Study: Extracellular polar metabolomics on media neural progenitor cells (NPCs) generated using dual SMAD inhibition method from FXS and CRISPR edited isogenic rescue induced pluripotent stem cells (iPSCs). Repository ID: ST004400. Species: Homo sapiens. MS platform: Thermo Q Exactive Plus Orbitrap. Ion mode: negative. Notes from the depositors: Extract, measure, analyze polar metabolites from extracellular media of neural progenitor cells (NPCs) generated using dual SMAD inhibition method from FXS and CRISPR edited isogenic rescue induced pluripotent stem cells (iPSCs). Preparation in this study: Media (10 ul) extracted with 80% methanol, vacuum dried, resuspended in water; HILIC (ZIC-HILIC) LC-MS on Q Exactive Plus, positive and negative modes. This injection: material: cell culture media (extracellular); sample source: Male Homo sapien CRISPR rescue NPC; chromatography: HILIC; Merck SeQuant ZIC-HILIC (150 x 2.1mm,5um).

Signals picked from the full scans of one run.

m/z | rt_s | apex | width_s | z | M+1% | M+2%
94.028 | 191 | 3.0e5 | 43 | - | - | -
200.057 | 191 | 3.0e5 | 6 | - | - | -
156.056 | 191 | 2.9e5 | 6 | - | - | -
89.013 | 191 | 2.9e5 | 6 | - | - | -
201.077 | 191 | 2.8e5 | 21 | - | - | -
166.061 | 191 | 2.7e5 | 6 | - | - | -
196.062 | 191 | 2.6e5 | 27 | - | - | -
241.083 | 191 | 2.5e5 | 19 | - | - | -
191.057 | 191 | 2.5e5 | 9 | - | - | -
151.050 | 191 | 2.4e5 | 36 | - | - | -
188.057 | 191 | 2.4e5 | 24 | - | - | -
110.043 | 191 | 2.2e5 | 4 | - | - | -
312.172 | 191 | 2.2e5 | 146 | - | - | -
135.019 | 191 | 2.1e5 | 10 | - | - | -
115.050 | 191 | 2.0e5 | 6 | - | - | -
155.035 | 191 | 2.0e5 | 4 | - | - | -
158.035 | 191 | 1.9e5 | 6 | - | - | -
204.088 | 191 | 1.8e5 | 29 | - | - | -
252.100 | 191 | 1.4e5 | 6 | - | - | -
244.084 | 191 | 1.4e5 | 4 | - | - | -
230.068 | 191 | 1.4e5 | 7 | - | - | -
264.100 | 191 | 1.2e5 | 7 | - | - | -
242.068 | 191 | 1.2e5 | 4 | - | - | -
172.070 | 191 | 1.0e5 | 26 | - | - | -
222.078 | 191 | 1.0e5 | 4 | - | - | -
239.068 | 191 | 7.8e4 | 4 | - | - | -
240.100 | 191 | 7.7e4 | 6 | - | - | -
276.100 | 191 | 7.6e4 | 4 | - | - | -
241.120 | 191 | 7.1e4 | 4 | - | - | -
256.084 | 191 | 6.4e4 | 6 | - | - | -
226.084 | 191 | 6.4e4 | 6 | - | - | -
233.067 | 191 | 6.3e4 | 4 | - | - | -
224.057 | 191 | 6.1e4 | 6 | - | - | -
356.048 | 191 | 1.3e5 | 20 | 1 | 12 | -
353.026 | 191 | 1.1e5 | 22 | 1 | 20 | -
353.031 | 191 | 8.8e4 | 20 | - | - | -
126.981 | 192 | 6.1e5 | 7 | - | - | -
128.978 | 192 | 4.5e5 | 7 | - | - | -
355.055 | 192 | 3.9e5 | 20 | 1 | 23 | -
142.956 | 192 | 1.3e5 | 13 | - | - | -
250.085 | 192 | 1.1e5 | 4 | - | - | -
178.072 | 192 | 1.0e5 | 27 | - | - | -
268.095 | 192 | 9.1e4 | 6 | - | - | -
294.179 | 192 | 8.8e4 | 146 | - | - | -
499.150 | 192 | 8.3e4 | 142 | - | - | -
252.088 | 192 | 7.5e4 | 4 | - | - | -
267.065 | 192 | 6.7e4 | 4 | - | - | -
415.023 | 192 | 6.1e4 | 21 | - | - | -
120.065 | 193 | 4.1e5 | 7 | - | - | -
208.934 | 193 | 2.6e5 | 31 | - | - | -
226.109 | 193 | 1.6e5 | 4 | - | - | -
122.043 | 193 | 1.5e5 | 9 | - | - | -
226.073 | 193 | 1.5e5 | 10 | - | - | -
266.116 | 193 | 1.4e5 | 7 | - | - | -
238.073 | 193 | 1.1e5 | 4 | - | - | -
228.205 | 193 | 1.1e5 | 4 | - | - | -
280.078 | 193 | 7.7e4 | 4 | - | - | -
353.067 | 194 | 8.2e4 | 23 | - | - | -
128.917 | 195 | 5.9e5 | 7 | - | - | -
128.945 | 195 | 5.6e5 | 6 | - | - | -
265.148 | 195 | 3.3e5 | 146 | - | - | -
128.918 | 195 | 2.8e5 | 10 | - | - | -
604.992 | 195 | 1.4e5 | 16 | - | - | -
281.116 | 195 | 9.0e4 | 4 | - | - | -
84.967 | 196 | 4.5e5 | 6 | - | - | -
260.870 | 196 | 3.3e5 | 7 | - | - | -
220.083 | 196 | 8.7e4 | 6 | - | - | -
386.955 | 196 | 8.7e4 | 11 | - | - | -
84.916 | 198 | 4.3e5 | 7 | - | - | -
239.140 | 198 | 3.6e5 | 144 | - | - | -
84.937 | 198 | 3.4e5 | 7 | - | - | -
326.188 | 198 | 2.3e5 | 145 | - | - | -
394.033 | 198 | 2.3e5 | 10 | 1 | 6 | -
340.203 | 198 | 1.3e5 | 144 | - | - | -
296.830 | 198 | 1.2e5 | 4 | - | - | -
241.072 | 198 | 1.0e5 | 4 | - | - | -
294.832 | 198 | 8.8e4 | 13 | - | - | -
292.835 | 198 | 6.0e4 | 11 | - | - | -
167.047 | 199 | 3.3e5 | 16 | - | - | -
229.084 | 199 | 2.3e5 | 4 | - | - | -
118.021 | 199 | 1.8e5 | 6 | - | - | -
232.084 | 199 | 1.6e5 | 4 | - | - | -
278.116 | 199 | 1.5e5 | 4 | - | - | -
226.084 | 199 | 1.3e5 | 4 | - | - | -
244.048 | 199 | 1.2e5 | 6 | - | - | -
308.126 | 199 | 1.1e5 | 4 | - | - | -
128.979 | 201 | 8.3e5 | 6 | - | - | -
70.945 | 201 | 7.9e5 | 14 | - | - | -
126.919 | 201 | 7.5e5 | 6 | - | - | -
128.920 | 201 | 4.6e5 | 7 | - | - | -
114.935 | 201 | 2.4e5 | 9 | - | - | -
280.855 | 201 | 1.2e5 | 4 | - | - | -
278.858 | 201 | 1.2e5 | 9 | - | - | -
396.029 | 201 | 1.0e5 | 11 | - | - | -
313.165 | 201 | 9.0e4 | 60 | - | - | -
234.088 | 201 | 9.0e4 | 7 | - | - | -
120.065 | 202 | 3.6e5 | 6 | - | - | -
185.082 | 202 | 3.2e5 | 10 | - | - | -
135.970 | 202 | 2.9e5 | 123 | - | - | -
352.041 | 202 | 2.3e5 | 22 | - | - | -
238.108 | 202 | 1.9e5 | 87 | - | - | -
148.062 | 202 | 1.9e5 | 7 | - | - | -
282.111 | 202 | 1.8e5 | 4 | - | - | -
269.115 | 202 | 1.7e5 | 4 | - | - | -
289.008 | 202 | 1.3e5 | 4 | - | - | -
226.092 | 202 | 1.3e5 | 4 | - | - | -
258.921 | 202 | 1.2e5 | 4 | - | - | -
231.088 | 202 | 1.2e5 | 4 | - | - | -
240.100 | 202 | 9.2e4 | 6 | - | - | -
227.057 | 202 | 8.5e4 | 4 | - | - | -
242.087 | 202 | 7.9e4 | 4 | - | - | -
128.947 | 203 | 4.7e5 | 11 | - | - | -
132.867 | 203 | 2.5e5 | 20 | - | - | -
162.041 | 203 | 2.2e5 | 65 | - | - | -
224.094 | 203 | 2.0e5 | 4 | - | - | -
257.115 | 203 | 1.5e5 | 4 | - | - | -
256.095 | 203 | 1.2e5 | 4 | - | - | -
249.089 | 203 | 1.2e5 | 4 | - | - | -
222.078 | 203 | 1.1e5 | 4 | - | - | -
248.581 | 203 | 7.8e4 | 4 | - | - | -
262.094 | 203 | 7.6e4 | 4 | - | - | -
238.092 | 203 | 7.4e4 | 4 | - | - | -
244.120 | 203 | 7.0e4 | 4 | - | - | -
233.103 | 203 | 6.7e4 | 7 | - | - | -
234.099 | 203 | 6.5e4 | 4 | - | - | -
334.214 | 203 | 6.0e4 | 16 | - | - | -
123.901 | 205 | 5.2e5 | 24 | - | - | -
124.990 | 205 | 5.2e5 | 9 | - | - | -
105.935 | 205 | 1.6e5 | 14 | - | - | -
126.944 | 205 | 1.5e5 | 6 | - | - | -
236.093 | 205 | 6.5e4 | 4 | - | - | -
127.002 | 206 | 1.1e5 | 19 | - | - | -
164.890 | 206 | 9.4e4 | 7 | - | - | -
284.081 | 206 | 8.9e4 | 11 | - | - | -
229.038 | 206 | 6.9e4 | 10 | - | - | -
297.153 | 208 | 4.2e5 | 147 | - | - | -
129.018 | 208 | 3.3e5 | 109 | - | - | -
166.017 | 208 | 1.0e5 | 7 | - | - | -
103.998 | 208 | 9.2e4 | 29 | - | - | -
139.039 | 208 | 8.8e4 | 43 | - | - | -
174.961 | 208 | 8.1e4 | 6 | - | - | -
113.023 | 209 | 7.8e5 | 172 | - | - | -
195.905 | 209 | 1.2e5 | 86 | - | - | -
186.113 | 209 | 1.1e5 | 14 | - | - | -
146.024 | 209 | 1.1e5 | 53 | - | - | -
170.081 | 209 | 8.2e4 | 6 | - | - | -
94.976 | 209 | 7.5e4 | 6 | - | - | -
183.066 | 211 | 4.2e5 | 17 | - | - | -
94.029 | 211 | 2.6e5 | 129 | - | - | -
123.044 | 211 | 1.8e5 | 132 | - | - | -
141.066 | 211 | 1.2e5 | 33 | - | - | -
155.045 | 211 | 9.9e4 | 11 | - | - | -
136.990 | 211 | 6.8e4 | 10 | - | - | -
220.101 | 211 | 5.9e4 | 11 | - | - | -
81.044 | 212 | 8.2e5 | 53 | - | - | -
93.008 | 212 | 7.7e5 | 64 | - | - | -
110.035 | 212 | 7.5e5 | 10 | - | - | -
144.056 | 212 | 7.0e5 | 43 | - | - | -
162.066 | 212 | 7.0e5 | 11 | - | - | -
99.019 | 212 | 6.8e5 | 10 | - | - | -
189.077 | 212 | 6.7e5 | 10 | - | - | -
149.046 | 212 | 6.5e5 | 10 | - | - | -
172.062 | 212 | 6.2e5 | 11 | - | - | -
108.019 | 212 | 6.1e5 | 11 | - | - | -
198.078 | 212 | 6.0e5 | 45 | - | - | -
114.018 | 212 | 6.0e5 | 33 | - | - | -
95.024 | 212 | 5.7e5 | 11 | - | - | -
187.062 | 212 | 5.7e5 | 43 | - | - | -
125.035 | 212 | 5.6e5 | 45 | - | - | -
177.077 | 212 | 5.5e5 | 45 | - | - | -
146.071 | 212 | 5.4e5 | 43 | - | - | -
173.046 | 212 | 5.4e5 | 14 | - | - | -
86.023 | 212 | 5.4e5 | 62 | - | - | -
213.089 | 212 | 5.1e5 | 10 | - | - | -
146.035 | 212 | 4.9e5 | 11 | - | - | -
173.082 | 212 | 4.8e5 | 43 | - | - | -
98.023 | 212 | 4.7e5 | 125 | - | - | -
160.051 | 212 | 4.7e5 | 59 | - | - | -
202.073 | 212 | 4.7e5 | 11 | - | - | -
119.024 | 212 | 4.5e5 | 45 | - | - | -
138.066 | 212 | 4.5e5 | 46 | - | - | -
225.089 | 212 | 4.4e5 | 7 | - | - | -
116.024 | 212 | 4.2e5 | 10 | - | - | -
96.055 | 212 | 4.2e5 | 10 | - | - | -
108.055 | 212 | 4.1e5 | 10 | - | - | -
214.073 | 212 | 4.0e5 | 11 | - | - | -
216.088 | 212 | 3.9e5 | 46 | - | - | -
150.030 | 212 | 3.9e5 | 11 | - | - | -
184.062 | 212 | 3.9e5 | 11 | - | - | -
111.055 | 212 | 3.7e5 | 11 | - | - | -
164.046 | 212 | 3.7e5 | 10 | - | - | -
135.066 | 212 | 3.7e5 | 11 | - | - | -
190.073 | 212 | 3.7e5 | 43 | - | - | -
76.003 | 212 | 3.5e5 | 9 | - | - | -
200.093 | 212 | 3.5e5 | 11 | - | - | -
94.003 | 212 | 3.4e5 | 11 | - | - | -
123.019 | 212 | 3.3e5 | 11 | - | - | -
138.030 | 212 | 3.3e5 | 11 | - | - | -
201.077 | 212 | 3.3e5 | 11 | - | - | -
110.023 | 212 | 3.2e5 | 126 | - | - | -
